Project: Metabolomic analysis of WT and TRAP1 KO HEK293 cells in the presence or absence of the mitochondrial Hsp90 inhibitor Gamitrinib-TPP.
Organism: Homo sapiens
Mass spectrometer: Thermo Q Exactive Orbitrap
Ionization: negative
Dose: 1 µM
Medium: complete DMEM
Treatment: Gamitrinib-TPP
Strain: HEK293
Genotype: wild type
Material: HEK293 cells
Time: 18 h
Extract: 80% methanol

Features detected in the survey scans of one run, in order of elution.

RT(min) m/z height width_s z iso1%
7.88 285.026 3.2e4 39 - -
7.91 381.009 8.2e4 17 - -
7.91 447.035 6.2e4 14 - -
7.91 284.030 4.0e4 15 - -
7.91 223.083 2.9e4 18 - -
7.91 389.071 2.7e4 13 - -
7.93 285.086 3.0e5 15 1 18
7.93 301.060 3.2e4 11 - -
7.93 301.121 2.9e4 9 - -
7.95 307.068 5.6e4 14 - -
7.95 150.023 3.3e4 9 - -
7.95 261.041 2.8e4 14 - -
7.97 299.071 4.6e4 15 - -
7.97 225.065 2.8e4 14 - -
7.99 367.089 9.1e4 17 - -
7.99 244.032 7.7e4 15 - -
7.99 216.031 4.8e4 13 - -
7.99 372.059 4.7e4 18 - -
7.99 148.037 4.2e4 6 - -
7.99 148.039 3.9e4 10 - -
7.99 242.065 3.5e4 20 - -
7.99 449.092 3.4e4 15 - -
7.99 122.033 2.8e4 82 - -
8.01 206.002 1.7e5 15 - -
8.01 374.143 9.2e4 16 - -
8.01 374.116 4.9e4 13 - -
8.01 232.026 4.7e4 16 - -
8.01 320.080 3.6e4 13 - -
8.01 215.033 3.4e4 18 - -
8.01 281.249 2.8e4 48 - -
8.01 199.073 2.7e4 13 - -
8.01 204.080 2.6e4 9 - -
8.03 312.050 1.3e5 16 - -
8.03 394.053 6.4e4 15 - -
8.03 315.097 5.1e4 10 - -
8.03 456.147 3.1e4 18 - -
8.03 248.150 3.1e4 10 - -
8.03 306.033 3.0e4 13 - -
8.03 536.065 2.7e4 13 - -
8.05 89.003 2.0e5 8 - -
8.05 172.098 1.1e5 15 - -
8.05 124.004 9.7e4 13 - -
8.05 219.078 5.9e4 14 - -
8.05 149.043 5.4e4 13 - -
8.05 192.034 4.6e4 13 - -
8.05 246.021 4.4e4 13 - -
8.05 454.062 4.2e4 13 - -
8.05 320.066 3.9e4 9 - -
8.05 270.040 3.8e4 15 - -
8.05 155.010 3.7e4 43 - -
8.05 388.036 3.0e4 11 - -
8.05 328.024 2.8e4 10 - -
8.07 319.077 2.8e5 11 - -
8.07 233.021 2.0e5 18 - -
8.07 208.000 6.5e4 16 - -
8.07 290.056 4.9e4 14 - -
8.07 271.975 4.0e4 10 - -
8.07 352.043 3.4e4 13 - -
8.07 336.011 3.0e4 13 - -
8.07 132.035 3.0e4 13 - -
8.07 470.038 2.6e4 16 - -
8.07 272.973 2.6e4 5 - -
8.09 287.990 2.7e5 13 - -
8.09 277.024 8.6e4 17 - -
8.09 114.024 6.6e4 8 - -
8.09 210.932 6.1e4 45 - -
8.09 290.983 6.1e4 15 - -
8.09 389.038 4.0e4 13 - -
8.09 476.056 3.1e4 15 - -
8.12 89.029 2.3e5 14 - -
8.12 260.057 2.2e5 13 - -
8.12 188.036 1.1e5 16 - -
8.12 217.012 1.0e5 13 - -
8.12 192.998 9.5e4 17 - -
8.12 289.986 9.3e4 14 - -
8.12 322.009 7.9e4 15 - -
8.12 90.031 7.5e4 17 - -
8.12 395.055 4.3e4 11 - -
8.12 404.154 2.7e4 9 - -
8.14 179.056 2.8e5 13 - -
8.14 231.036 2.8e5 22 1 12
8.14 283.041 1.7e5 14 - -
8.14 208.935 1.5e5 46 - -
8.14 105.019 1.4e5 148 - -
8.14 269.979 1.1e5 14 - -
8.14 313.052 8.1e4 11 - -
8.14 187.033 6.2e4 13 - -
8.14 262.990 5.2e4 14 - -
8.14 192.002 3.6e4 11 - -
8.14 411.019 3.4e4 18 - -
8.14 173.007 2.9e4 8 - -
8.14 425.053 2.7e4 17 - -
8.16 129.017 2.2e5 19 - -
8.16 221.012 1.9e5 14 - -
8.16 261.047 1.5e5 15 1 9
8.16 187.002 1.1e5 18 - -
8.16 133.031 9.4e4 20 - -
8.16 343.050 8.6e4 17 - -
8.16 125.001 8.2e4 12 - -
8.16 211.009 7.5e4 17 - -
8.16 148.980 5.9e4 10 - -
8.16 373.061 5.3e4 14 - -
8.16 291.057 5.0e4 13 - -
8.16 307.035 3.1e4 8 - -
8.16 417.037 2.8e4 15 - -
8.16 300.112 2.6e4 10 - -
8.18 247.014 1.9e5 19 - -
8.18 146.983 1.5e5 17 - -
8.18 185.012 8.9e4 15 - -
8.18 71.014 8.2e4 19 - -
8.18 241.031 6.1e4 15 - -
8.18 365.044 5.4e4 15 - -
8.18 155.009 3.3e4 21 - -
8.18 180.030 2.8e4 32 - -
8.18 156.013 2.7e4 6 - -
8.18 90.010 2.6e4 13 - -
8.20 115.021 2.3e5 18 - -
8.20 174.002 1.8e5 15 - -
8.20 157.012 1.4e5 20 - -
8.20 313.040 1.3e5 26 - -
8.20 335.034 6.8e4 22 - -
8.20 276.992 3.1e4 22 - -
8.20 441.030 2.6e4 10 - -
8.22 103.040 3.2e5 78 - -
8.22 253.031 1.7e5 23 1 8
8.22 114.024 6.5e4 10 - -
8.22 395.042 5.6e4 15 - -
8.22 359.027 5.5e4 17 - -
8.22 220.887 3.0e4 32 - -
8.22 215.129 2.8e4 56 - -
8.22 275.013 2.8e4 19 - -
8.24 89.030 1.1e5 17 - -
8.24 162.023 3.6e4 8 - -
8.24 89.038 3.1e4 18 - -
8.24 426.961 2.7e4 13 - -
8.27 146.046 1.4e5 17 - -
8.27 211.020 8.3e4 23 - -
8.27 477.045 3.2e4 14 - -
8.27 98.967 3.1e4 22 - -
8.27 293.023 2.7e4 23 - -
8.29 154.947 1.1e5 59 - -
8.29 235.954 1.0e5 30 - -
8.29 329.017 6.0e4 23 - -
8.29 192.959 3.1e4 22 - -
8.31 328.985 9.6e4 26 - -
8.31 141.023 6.9e4 23 - -
8.31 344.958 4.0e4 25 - -
8.31 141.009 3.3e4 20 - -
8.31 133.052 3.1e4 45 - -
8.31 338.999 2.6e4 16 - -
8.31 552.999 2.6e4 12 - -
8.31 225.995 2.5e4 17 - -
8.33 345.016 9.9e4 25 - -
8.33 262.955 7.7e4 18 - -
8.33 302.948 3.0e4 21 - -
8.33 108.020 2.8e4 28 - -
8.35 119.947 6.1e4 22 - -
8.35 142.996 4.0e4 21 - -
8.35 229.083 2.9e4 11 - -
8.38 143.991 3.4e5 21 - -
8.38 283.029 2.7e5 18 1 16
8.38 305.023 2.6e5 28 1 8
8.38 299.006 1.9e5 21 1 12
8.38 365.032 1.4e5 17 1 22
8.38 381.009 1.1e5 20 - -
8.38 146.082 9.9e4 14 - -
8.38 174.955 9.4e4 71 - -
8.38 286.974 5.8e4 28 - -
8.38 410.988 5.2e4 17 - -
8.38 101.981 5.0e4 18 - -
8.38 220.945 4.8e4 21 - -
8.38 469.029 4.7e4 22 - -
8.38 336.899 4.4e4 26 - -
8.38 529.038 3.5e4 13 - -
8.38 368.977 3.3e4 22 - -
8.38 400.998 3.2e4 18 - -
8.38 403.000 3.2e4 20 - -
8.38 254.949 3.1e4 16 - -
8.38 352.105 2.7e4 19 - -
8.38 269.013 2.5e4 17 - -
8.40 387.027 1.3e5 25 - -
8.40 263.013 1.3e5 30 - -
8.40 447.035 1.0e5 18 1 29
8.40 174.992 7.2e4 24 - -
8.40 320.997 4.0e4 22 - -
8.40 545.015 3.8e4 13 - -
8.40 360.990 3.3e4 25 - -
8.40 359.015 3.3e4 10 - -
8.40 233.978 3.2e4 22 - -
8.40 336.964 3.0e4 22 - -
8.42 463.012 7.3e4 21 - -
8.42 203.030 3.8e4 27 - -
8.42 236.004 3.8e4 12 - -
8.42 314.982 2.9e4 21 - -
8.44 278.987 3.6e4 22 - -
8.44 427.019 3.1e4 20 - -
8.46 201.049 1.4e5 10 - -
8.46 116.067 6.9e4 6 - -
8.46 235.040 4.8e4 10 - -
8.46 256.996 3.0e4 17 - -
8.48 280.078 1.2e5 13 - -
8.48 214.022 8.4e4 13 - -
8.48 174.030 8.2e4 10 - -
8.48 362.081 4.3e4 12 - -
8.48 504.093 3.5e4 9 - -
8.48 238.995 3.4e4 19 - -
8.48 290.037 3.1e4 6 - -
8.48 219.175 2.8e4 38 - -
8.51 340.087 9.1e4 11 - -
8.51 152.002 8.2e4 17 - -
8.51 255.133 7.9e4 9 - -
8.51 422.090 5.3e4 10 - -
8.51 356.064 4.9e4 14 - -
8.51 176.981 3.7e4 27 - -
8.51 438.067 3.5e4 10 - -
8.51 141.025 3.4e4 13 - -
8.51 116.065 2.7e4 18 - -
8.53 212.060 9.0e4 16 - -
8.53 141.023 7.2e4 14 - -
8.53 253.117 5.1e4 6 - -
8.53 199.034 4.4e4 8 - -
8.53 184.059 3.3e4 15 - -
8.53 172.015 3.3e4 10 - -
8.53 119.039 3.1e4 42 - -
8.53 420.074 3.0e4 8 - -
8.53 184.073 2.8e4 11 - -
8.53 320.070 2.6e4 8 - -
8.55 196.059 2.9e5 16 1 8
8.55 267.096 1.7e5 9 - -
8.55 187.038 9.3e4 19 - -
8.55 256.068 7.2e4 17 - -
8.55 278.062 6.7e4 12 - -
8.55 214.049 4.5e4 13 - -
8.55 396.026 3.8e4 11 - -
8.55 354.048 2.7e4 11 - -
8.57 265.081 1.2e5 9 - -
8.57 116.077 5.8e4 16 - -
8.57 116.039 5.7e4 9 - -
8.57 272.013 4.4e4 10 - -
8.57 349.099 3.0e4 6 - -
8.59 374.045 1.3e5 26 - -
8.59 124.004 1.0e5 21 - -
8.59 274.061 6.7e4 11 - -
8.59 456.048 5.1e4 9 - -
8.59 338.071 4.3e4 11 - -
8.59 267.997 3.3e4 6 - -
8.61 217.083 2.6e5 15 - -
8.61 135.045 1.3e5 52 - -
8.61 142.026 5.3e4 27 - -
8.61 293.045 4.4e4 6 - -
8.61 189.035 3.8e4 15 - -
8.63 211.082 1.3e5 17 - -
8.63 286.025 1.3e5 20 - -
8.63 141.013 7.1e4 14 - -
8.63 280.069 5.8e4 7 - -
8.63 272.045 4.7e4 17 - -
8.63 151.021 3.4e4 5 - -
8.63 459.040 3.1e4 9 - -
8.63 259.084 2.6e4 20 - -
8.65 116.068 1.6e5 11 - -
8.65 226.012 1.2e5 23 - -
8.65 506.070 5.6e4 12 - -
8.65 377.037 5.0e4 16 - -
8.65 528.061 4.5e4 15 - -
8.65 308.015 4.2e4 24 - -
8.65 399.019 4.1e4 14 - -
8.65 136.007 4.1e4 43 - -
8.65 594.093 3.3e4 7 - -
8.65 488.043 3.2e4 7 - -
8.65 588.076 2.8e4 10 - -
8.65 144.042 2.7e4 32 - -
8.67 361.063 3.5e5 17 1 13
8.67 128.042 3.3e5 16 - -
8.67 127.996 2.6e5 5 - -
8.67 512.088 1.6e5 14 - -
8.67 339.068 1.2e5 12 1 27
8.67 82.030 7.6e4 20 - -
8.67 597.086 6.4e4 9 - -
8.67 437.049 6.0e4 15 - -
8.67 191.031 4.3e4 10 - -
8.67 663.117 4.0e4 10 - -
8.67 168.078 3.9e4 14 - -
8.67 575.094 3.8e4 11 - -
8.67 136.051 3.4e4 7 - -
8.67 748.119 3.2e4 6 - -
8.67 325.089 3.1e4 11 - -
8.67 131.986 2.8e4 32 - -
8.67 534.069 2.8e4 10 - -
8.69 203.023 3.3e5 188 - -
8.69 203.083 2.9e5 5 - -
8.69 171.027 2.4e5 5 - -
8.69 115.021 2.2e5 5 - -
8.69 94.972 1.8e5 282 - -
8.69 240.049 1.2e5 7 - -
8.69 141.011 9.1e4 48 - -
8.69 408.090 7.4e4 9 1 20
8.69 160.061 6.6e4 6 - -
8.69 364.038 3.5e4 10 - -
8.69 89.003 3.1e4 6 - -
8.69 657.100 3.0e4 7 - -
8.69 117.031 2.7e4 19 - -
8.71 129.032 3.5e5 16 - -
8.71 141.031 1.7e5 67 - -
8.71 732.143 7.7e4 9 - -
8.71 227.961 7.5e4 15 - -
8.71 355.046 7.0e4 15 - -
8.71 164.012 6.0e4 12 - -
8.71 337.019 5.4e4 16 - -
8.71 559.117 4.0e4 7 - -
8.71 176.057 3.8e4 14 - -
8.71 339.015 2.6e4 12 - -
8.73 155.010 2.8e5 15 1 10
8.73 295.034 2.3e5 15 1 14
8.73 581.112 1.9e5 11 1 23
8.73 443.066 1.5e5 19 - -
8.73 301.042 1.3e5 17 - -
8.73 446.059 1.2e5 11 - -
8.73 327.997 7.1e4 11 - -
8.73 139.051 6.5e4 25 - -
8.73 490.093 6.1e4 12 - -
8.73 424.068 6.0e4 10 - -
8.73 323.024 3.7e4 15 - -
8.73 513.090 3.2e4 10 - -
8.73 161.036 3.2e4 43 - -
8.73 226.004 3.0e4 15 - -
8.73 183.041 2.7e4 9 - -
8.73 174.041 2.7e4 22 - -
8.75 127.997 2.6e5 12 - -
8.75 105.019 1.8e5 48 - -
8.75 128.043 1.6e5 14 - -
8.75 270.047 1.6e5 23 - -
8.75 208.029 9.3e4 14 - -
8.75 421.072 7.9e4 16 - -
8.75 383.045 6.1e4 19 - -
8.75 128.048 5.8e4 16 - -
8.75 452.066 4.5e4 12 - -
8.75 268.030 3.0e4 12 - -
8.75 503.075 3.0e4 18 - -
8.75 84.045 2.7e4 9 - -
8.75 215.093 2.6e4 18 - -
8.77 352.050 8.6e4 18 - -
8.77 368.028 7.3e4 25 - -
8.77 278.026 2.9e4 15 - -
8.79 150.017 3.4e5 26 - -
8.79 272.013 5.0e4 14 - -
8.79 131.010 3.9e4 10 - -
8.79 465.048 3.3e4 13 - -
8.82 185.994 2.7e5 26 - -
8.82 232.020 1.5e5 25 - -
8.82 314.024 1.0e5 15 - -
8.82 187.991 9.9e4 26 - -
8.82 247.994 3.8e4 23 - -
8.82 525.069 3.7e4 20 - -
8.84 434.053 5.3e4 14 - -
8.84 89.022 5.2e4 9 - -
8.84 142.026 4.6e4 63 - -
8.84 329.997 4.1e4 13 - -
8.84 143.010 2.6e4 23 - -
8.86 310.097 2.9e5 15 1 12
8.86 224.023 1.5e5 25 - -
8.86 187.010 1.2e5 94 - -
8.86 196.023 1.1e5 24 - -
8.86 89.027 6.3e4 18 - -
8.86 212.018 5.8e4 25 - -
8.86 188.093 4.5e4 18 - -
8.86 145.087 4.2e4 88 - -
8.86 253.050 3.8e4 17 - -
8.86 516.056 3.0e4 12 - -
8.88 126.905 3.3e5 24 - -
8.88 194.906 1.5e5 17 - -
8.88 303.000 6.9e4 15 - -
8.88 237.092 6.5e4 19 - -
8.88 148.044 5.7e4 9 - -
8.88 303.997 4.3e4 10 - -
8.88 212.999 3.9e4 81 - -
8.88 115.023 3.6e4 61 - -
8.92 297.071 1.3e5 10 - -
8.92 450.030 4.4e4 14 - -
8.92 392.100 3.0e4 13 - -
8.95 150.031 2.6e4 25 - -
8.97 410.988 3.4e4 15 - -
8.97 360.990 2.9e4 13 - -
8.97 344.958 2.8e4 13 - -
8.99 187.073 3.2e5 17 1 10
8.99 141.011 7.6e4 33 - -
8.99 146.038 5.4e4 23 - -
8.99 285.026 5.1e4 78 - -
8.99 185.057 4.3e4 21 - -
8.99 469.029 3.7e4 15 - -
8.99 314.982 2.6e4 15 - -
9.01 403.000 3.0e4 14 - -
9.01 366.034 2.7e4 13 - -
9.01 118.030 2.7e4 92 - -
9.01 545.014 2.6e4 14 - -
9.03 202.026 2.1e5 104 - -
9.03 142.996 2.7e4 14 - -
9.05 174.993 8.0e4 70 - -
9.05 155.009 3.3e4 76 - -
9.05 331.091 3.1e4 6 - -
9.05 529.038 3.0e4 15 - -
